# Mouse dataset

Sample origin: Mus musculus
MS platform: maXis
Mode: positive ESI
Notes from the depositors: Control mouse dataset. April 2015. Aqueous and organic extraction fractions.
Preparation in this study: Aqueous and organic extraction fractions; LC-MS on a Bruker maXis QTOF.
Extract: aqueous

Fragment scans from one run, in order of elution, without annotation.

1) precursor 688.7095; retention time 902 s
93.9907 274
107.9661 222
108.0916 353
132.9864 250
157.0998 230
218.9278 218
243.9456 214
252.8661 242
268.8297 222
279.1569 254
282.9003 218
306.9430 258
311.3029 226
390.3452 214
437.2809 242
458.9721 258
521.3223 214
525.8580 218
540.3508 262
621.4273 301
641.5566 274
648.6738 246
673.9665 242
675.1804 234
685.9402 246
686.4301 301
686.8139 218
688.7148 999

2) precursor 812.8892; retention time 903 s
117.0889 190
132.9932 159
190.9736 152
232.9929 154
238.9082 147
248.9193 130
259.1679 123
312.0372 142
393.7459 149
425.2828 126
447.0945 123
496.8290 166
496.9444 126
604.9232 138
670.4157 133
674.3533 157
688.9802 176
759.4857 140
764.1733 166
766.4892 133
768.5403 142
770.0251 133
773.2316 157
773.2814 180
793.8534 147
807.4769 185
809.6796 161
812.8887 999

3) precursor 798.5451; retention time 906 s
117.0932 85
157.1171 87
209.0792 102
226.9544 93
228.8776 92
233.9113 97
362.9326 87
389.2058 97
430.8954 85
489.3253 135
489.8338 103
496.3325 87
527.8636 98
706.9620 110
716.1498 85
721.4071 106
725.2234 122
740.9686 89
741.9007 106
745.1785 92
746.1404 89
761.9890 102
773.5805 126
778.8480 121
779.5203 116
783.7712 85
795.5323 113
798.5442 999

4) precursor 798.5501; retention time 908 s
210.8703 77
226.9529 127
258.9409 79
341.9655 83
358.9762 83
362.9388 84
381.2418 90
394.8649 108
409.7646 90
561.4034 91
582.8623 87
603.8968 84
612.4109 83
663.4270 87
711.1708 97
723.5157 93
733.9491 111
736.4787 108
745.5056 87
748.2686 84
752.0078 93
757.9410 115
788.3458 91
794.7909 80
795.0394 97
795.3085 98
796.5329 104
798.5405 999

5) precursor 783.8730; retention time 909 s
144.0783 121
174.9548 126
226.9525 175
320.1759 111
352.9011 119
395.2407 109
402.2430 119
409.7700 109
438.7769 128
483.2826 122
499.9800 109
504.3193 109
525.3433 113
577.8951 128
583.4006 115
598.4121 107
703.2003 124
709.4549 111
714.4651 113
737.5120 151
750.7531 230
764.1971 204
764.5268 330
764.8529 115
776.6120 126
778.1716 132
780.5297 111
783.8652 999

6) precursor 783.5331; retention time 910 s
96.9250 124
132.9933 124
175.0362 135
196.9997 129
216.9277 122
226.9549 182
250.8764 150
320.2255 146
351.2203 120
430.7221 144
464.9867 122
496.8427 165
519.8514 127
529.8959 154
689.2157 144
692.4641 137
697.0068 135
699.9681 195
714.4958 120
725.2344 120
725.7379 135
764.5140 427
764.8926 135
765.2505 129
770.0643 195
780.1874 135
780.7490 141
783.5389 999

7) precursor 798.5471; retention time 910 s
175.9458 88
194.9575 102
226.9479 143
294.9496 102
301.1962 88
406.9624 115
422.2719 102
437.2354 86
467.3286 99
506.9861 90
547.3966 93
575.8964 108
596.2567 86
613.4264 110
621.4304 91
631.9850 110
633.8926 102
661.2700 88
661.5102 112
702.9515 102
721.7067 105
724.9718 93
779.1934 90
783.8829 94
790.4270 90
795.0050 105
795.2740 94
798.5462 999

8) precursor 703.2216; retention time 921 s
132.9877 319
158.9587 327
200.9496 436
219.8033 310
226.9508 607
322.2157 319
338.7852 249
363.9020 266
364.9696 257
371.1626 314
381.2451 358
457.7110 366
464.5489 249
466.3007 327
467.3029 262
500.9855 349
523.3374 340
572.0294 284
577.3729 331
618.9691 257
662.0735 249
686.9550 297
692.4848 262
698.9562 262
699.9626 310
700.2469 362
701.1742 253
703.2199 999

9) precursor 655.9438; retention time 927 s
98.9180 198
135.0068 187
158.9616 342
161.1921 191
176.9900 194
217.9363 191
251.0086 198
264.9279 226
280.9020 201
286.0253 216
311.9458 201
322.0156 205
335.1829 187
356.0067 201
396.9829 212
443.1434 212
447.7849 191
462.8645 191
504.8639 187
525.3516 277
530.3355 230
563.8572 191
576.8564 223
603.4067 208
612.4109 280
615.9770 194
619.3998 187
655.9413 999

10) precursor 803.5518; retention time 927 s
157.0948 114
216.9300 106
226.9532 123
243.9456 112
321.9298 116
342.2189 161
351.2238 108
362.9286 176
384.9651 125
409.2659 174
612.9075 112
703.4841 114
739.7337 123
751.0299 166
760.9672 121
761.7525 168
762.2084 112
765.7400 135
765.7786 125
783.5201 212
783.8607 217
784.0552 110
784.1873 180
786.8663 157
787.7679 135
788.7672 180
802.0165 118
803.5487 999

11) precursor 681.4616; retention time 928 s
135.0068 119
158.9662 111
170.0223 147
224.9375 108
226.9468 141
243.9375 106
244.9569 108
318.9977 111
321.9192 139
345.2371 111
369.2020 125
428.8198 115
460.8714 121
461.0893 108
493.9852 149
541.7396 111
554.3749 108
554.8905 221
555.8613 135
582.9045 123
637.7563 113
640.6093 121
666.7004 158
667.4663 158
678.5875 158
678.6238 121
678.7171 129
681.4535 999

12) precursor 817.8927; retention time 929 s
179.1198 222
242.9209 175
243.1039 172
312.0337 179
335.2154 202
342.2299 278
380.9226 172
384.9733 179
434.9825 182
437.7721 185
441.9377 235
460.2820 199
489.2856 175
518.3593 179
547.3916 245
569.7657 189
607.8638 175
692.9875 199
720.7068 175
748.0604 218
754.6340 241
776.5001 179
795.5433 218
798.2681 182
798.5268 208
801.8032 218
802.0512 361
817.8888 999

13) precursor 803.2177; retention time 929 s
158.0167 84
164.0118 80
191.9100 77
215.0641 86
226.9500 194
239.9247 74
241.0481 83
266.0083 88
324.9116 80
371.8956 77
414.9669 101
429.2778 76
467.8021 91
496.8339 161
524.8360 91
525.9407 76
526.3652 88
568.9400 98
632.4155 91
719.9810 88
735.5831 86
749.8640 91
751.4888 98
783.8716 126
787.2418 94
787.5248 86
798.0833 86
803.2182 999

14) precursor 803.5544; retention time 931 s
107.9664 112
158.9650 179
215.1432 107
226.9536 177
262.9760 108
266.9899 103
292.1338 112
293.7040 135
370.9335 107
380.2540 125
460.8769 105
498.8597 107
553.3647 105
554.8639 117
611.9104 108
691.9943 117
702.0721 105
729.4762 119
754.2592 121
762.0292 117
783.8751 193
784.1409 143
787.0192 130
787.7843 110
790.5238 117
791.2570 105
801.5323 117
803.5508 999

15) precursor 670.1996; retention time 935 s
132.9888 102
152.9641 108
158.9595 137
162.9989 101
221.9064 93
226.9506 225
232.9810 106
248.9918 93
299.1159 101
306.8317 106
312.0093 93
345.2153 111
352.9008 108
372.9018 119
435.2569 101
517.3271 169
574.3884 126
576.4030 95
606.4079 99
647.1547 111
648.9736 119
652.8579 104
657.9683 138
662.4376 126
666.7062 208
667.1790 104
667.6113 106
670.1955 999

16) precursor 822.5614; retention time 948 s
226.9523 145
247.8376 108
255.0580 88
294.9362 81
323.2064 93
349.9759 88
351.2430 86
383.2378 109
438.2725 99
467.3046 91
470.0563 88
496.8297 173
525.3523 83
550.9416 90
680.9442 127
695.9675 90
731.8907 83
740.8611 83
753.5529 104
779.0488 91
802.8755 103
802.9161 119
803.1857 111
803.5535 165
803.8570 91
812.2128 103
820.5333 93
822.5652 999

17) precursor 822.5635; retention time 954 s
200.9538 107
226.9496 133
242.9272 109
342.2191 124
348.9934 176
351.7315 124
371.7304 120
411.8914 102
438.2730 111
455.8949 106
525.3383 111
525.8584 100
583.9046 206
612.4016 91
632.9259 100
687.0386 100
737.4699 96
743.2513 113
765.0027 100
769.0203 93
773.0163 96
780.0151 122
799.4555 96
803.5582 120
803.9185 104
805.0079 138
816.6138 118
822.5673 999

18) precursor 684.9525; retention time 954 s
129.9877 541
132.9910 646
161.0205 611
175.1257 623
226.9514 646
243.9893 587
252.9746 623
371.8340 670
373.2477 670
389.2570 670
391.9907 576
408.7751 999
454.9733 811
467.3501 564
490.9469 564
511.3151 646
533.8478 541
554.3519 623
584.0347 834
614.3534 552
616.9855 717
624.9750 541
633.0060 587
669.9319 576
670.1946 764
670.9625 740
682.4402 646
682.6326 552

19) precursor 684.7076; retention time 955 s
107.9642 111
202.9722 98
225.9151 153
226.9471 169
242.9152 130
243.9406 119
268.1617 125
271.0996 113
277.9086 98
283.0414 132
299.1381 125
313.1990 117
343.2143 117
378.8287 121
416.9685 109
428.9608 107
448.8899 136
459.9755 111
485.9728 111
547.0016 100
570.3846 130
591.3835 146
652.4213 100
663.0223 121
670.1990 155
670.7057 144
681.7082 125
684.7137 999

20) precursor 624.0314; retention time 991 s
477.9885 62
540.0048 143
558.0170 48
622.0280 999

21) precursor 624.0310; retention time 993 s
477.9875 55
540.0046 138
558.0173 51
622.0283 999

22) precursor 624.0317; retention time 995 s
477.9880 53
540.0056 124
558.0161 42
622.0291 999

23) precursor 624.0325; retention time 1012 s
477.9877 57
540.0051 123
558.0145 43
622.0281 999

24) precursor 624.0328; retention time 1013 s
477.9895 60
540.0051 109
622.0284 999

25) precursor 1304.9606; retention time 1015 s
244.0911 107
245.9509 79
284.1328 65
327.9633 76
352.1598 68
561.9907 76
622.0331 87
683.9359 193
683.9431 120
684.9984 77
685.9482 140
686.7288 76
701.9610 999
702.9587 275
703.9536 468
704.0540 68
704.9221 67
711.9512 172
712.9542 76
713.9586 132
776.6813 83
829.9507 80
853.7233 73
870.7464 113
1017.6299 71
1134.9614 67
1188.9244 75
1304.9482 193

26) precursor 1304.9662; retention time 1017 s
227.7785 90
458.2123 132
513.4307 143
530.7880 94
576.2767 91
622.0292 244
656.9606 93
681.9311 142
683.9560 215
685.9454 156
696.9994 90
701.9615 999
702.9727 267
703.9542 566
704.9478 116
711.9469 390
712.9398 160
713.9381 163
713.9765 156
738.2440 102
857.2740 135
867.8124 132
966.4215 91
1027.3474 94
1045.8142 142
1098.3120 98
1132.7698 88
1187.0585 102

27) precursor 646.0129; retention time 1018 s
136.0560 87
291.7970 89
325.2083 79
335.1457 93
424.9822 87
434.9855 96
440.3273 114
441.7693 93
442.2295 77
452.9662 92
464.2560 100
471.1078 115
478.0229 93
482.7470 87
483.5826 106
485.5627 90
487.9162 84
491.8101 89
495.3118 98
509.5374 85
509.7935 93
520.4036 87
540.0032 89
543.1891 98
556.2214 98
590.2247 98
644.0073 999
644.2093 79

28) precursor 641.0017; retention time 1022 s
87.9902 335
136.0588 372
158.9407 316
220.9283 298
256.9293 304
259.9078 379
266.8617 329
308.9853 440
338.0008 360
353.8910 527
360.7151 360
371.9671 354
372.8505 372
387.8316 323
406.2266 440
408.8180 310
424.4243 360
443.8417 310
474.8451 366
477.4530 304
510.7195 391
527.7797 341
528.7723 316
538.6390 416
546.6454 354
571.8040 354
602.0203 999
603.0276 335
